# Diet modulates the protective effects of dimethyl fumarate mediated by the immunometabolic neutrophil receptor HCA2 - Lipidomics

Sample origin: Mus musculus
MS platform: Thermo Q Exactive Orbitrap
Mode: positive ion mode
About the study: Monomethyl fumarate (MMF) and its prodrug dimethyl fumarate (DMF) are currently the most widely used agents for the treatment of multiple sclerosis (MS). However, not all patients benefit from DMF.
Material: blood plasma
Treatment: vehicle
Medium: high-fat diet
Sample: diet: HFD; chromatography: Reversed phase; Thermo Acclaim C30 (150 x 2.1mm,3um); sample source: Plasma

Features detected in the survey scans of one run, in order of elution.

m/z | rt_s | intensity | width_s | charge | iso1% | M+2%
1569.482 | 1556 | 2.7e5 | 11 | 1 | 119 | 75
695.575 | 1636 | 1.2e6 | 5 | 1 | 51 | 12
671.575 | 1636 | 2.4e5 | 5 | 1 | 45 | -
696.578 | 1649 | 4.0e5 | 5 | - | - | -
369.351 | 1731 | 8.1e5 | 5 | 1 | 29 | -
690.619 | 1731 | 6.2e5 | 5 | 1 | 50 | -
695.574 | 1731 | 5.3e5 | 5 | 1 | 52 | -
695.574 | 1785 | 6.5e5 | 7 | 1 | 51 | 15
690.619 | 1787 | 2.3e5 | 5 | 1 | 55 | -
695.573 | 1847 | 2.6e6 | 5 | 1 | 51 | -
671.573 | 1847 | 7.7e5 | 5 | - | - | -
369.351 | 1847 | 7.2e5 | 6 | 1 | 31 | -
874.785 | 1847 | 6.8e5 | 5 | 1 | 61 | -
690.618 | 1847 | 4.8e5 | 6 | 1 | 55 | -
876.799 | 1847 | 4.5e5 | 6 | 1 | 56 | 26
900.801 | 1847 | 4.0e5 | 6 | 1 | 63 | -
902.816 | 1847 | 3.9e5 | 6 | 1 | 56 | -
898.786 | 1847 | 3.8e5 | 6 | 1 | 62 | -
872.769 | 1847 | 3.6e5 | 5 | - | - | -
879.740 | 1847 | 3.1e5 | 6 | 1 | 58 | -
786.600 | 1847 | 2.4e5 | 6 | 1 | 48 | -
666.618 | 1847 | 2.1e5 | 9 | - | - | -
881.756 | 1847 | 2.1e5 | 6 | 1 | 58 | 25
695.574 | 1917 | 2.2e5 | 8 | 1 | 51 | -
553.556 | 2142 | 2.1e5 | 419 | - | - | -
577.574 | 2142 | 2.0e5 | 871 | - | - | -
580.585 | 2187 | 3.6e5 | 400 | - | - | -
464.464 | 2189 | 6.0e5 | 431 | 1 | 37 | -
492.496 | 2189 | 5.6e5 | 413 | 1 | 38 | 6
552.553 | 2189 | 5.1e5 | 413 | - | - | -
524.522 | 2189 | 4.4e5 | 431 | 1 | 42 | -
608.616 | 2189 | 2.9e5 | 415 | 1 | 48 | -
520.527 | 2189 | 2.8e5 | 399 | 1 | 38 | -
636.647 | 2189 | 2.3e5 | 389 | 1 | 51 | -
256.299 | 2203 | 9.1e5 | 10 | 1 | 20 | -
988.827 | 2203 | 8.7e5 | 9 | 1 | 15 | -
920.840 | 2203 | 8.5e5 | 9 | 1 | 15 | -
852.852 | 2203 | 8.1e5 | 9 | 1 | 12 | -
702.862 | 2203 | 7.8e5 | 10 | 1 | 11 | -
1056.814 | 2203 | 7.6e5 | 9 | 1 | 21 | -
634.875 | 2203 | 7.6e5 | 9 | 1 | 8 | -
716.878 | 2203 | 7.6e5 | 9 | 1 | 12 | -
580.903 | 2203 | 7.3e5 | 10 | 1 | 9 | -
784.865 | 2203 | 7.3e5 | 9 | 1 | 15 | -
648.890 | 2203 | 6.6e5 | 9 | 1 | 9 | -
770.849 | 2203 | 6.6e5 | 9 | 1 | 10 | -
838.837 | 2203 | 6.5e5 | 9 | 1 | 15 | -
906.824 | 2203 | 6.2e5 | 9 | 1 | 16 | -
1124.802 | 2203 | 5.8e5 | 9 | - | - | -
974.812 | 2203 | 5.8e5 | 9 | 1 | 16 | -
1042.798 | 2203 | 5.1e5 | 7 | 1 | 19 | -
1192.790 | 2203 | 4.7e5 | 7 | 1 | 25 | -
934.856 | 2203 | 4.4e5 | 9 | 1 | 14 | -
1110.786 | 2203 | 4.1e5 | 7 | 1 | 25 | -
866.869 | 2203 | 4.0e5 | 9 | - | - | -
1002.844 | 2203 | 4.0e5 | 9 | 1 | 28 | -
1260.777 | 2203 | 3.9e5 | 9 | 1 | 28 | -
1070.832 | 2203 | 3.9e5 | 9 | 1 | 18 | -
1138.819 | 2203 | 3.6e5 | 9 | 1 | 26 | -
1206.807 | 2203 | 3.1e5 | 9 | 1 | 31 | -
1328.764 | 2203 | 3.0e5 | 7 | - | - | -
594.919 | 2203 | 2.7e5 | 10 | - | - | -
730.894 | 2203 | 2.6e5 | 10 | - | - | -
758.568 | 2203 | 2.6e5 | 9 | 1 | 52 | -
369.350 | 2203 | 2.4e5 | 10 | - | - | -
1396.752 | 2203 | 2.4e5 | 7 | - | - | -
662.906 | 2203 | 2.4e5 | 10 | - | - | -
786.599 | 2203 | 2.4e5 | 9 | 1 | 56 | -
1022.821 | 2203 | 2.1e5 | 7 | - | - | -
954.834 | 2203 | 2.1e5 | 7 | - | - | -
1274.794 | 2203 | 2.1e5 | 7 | - | - | -
510.506 | 2203 | 2.0e5 | 225 | 1 | 43 | -
458.944 | 2203 | 2.0e5 | 9 | - | - | -
566.888 | 2205 | 8.8e5 | 10 | 1 | 7 | -
430.913 | 2205 | 7.4e5 | 10 | - | - | -
498.900 | 2205 | 6.6e5 | 10 | - | - | -
444.928 | 2205 | 6.6e5 | 10 | 1 | 8 | -
512.916 | 2205 | 6.1e5 | 10 | 1 | 9 | -
798.881 | 2205 | 3.1e5 | 10 | - | - | -
1178.773 | 2205 | 2.9e5 | 7 | - | - | -
523.899 | 2205 | 2.4e5 | 10 | - | - | -
526.931 | 2205 | 2.1e5 | 10 | - | - | -
331.045 | 2208 | 4.0e5 | 7 | - | - | -
411.094 | 2208 | 1.9e5 | 10 | 1 | 30 | -
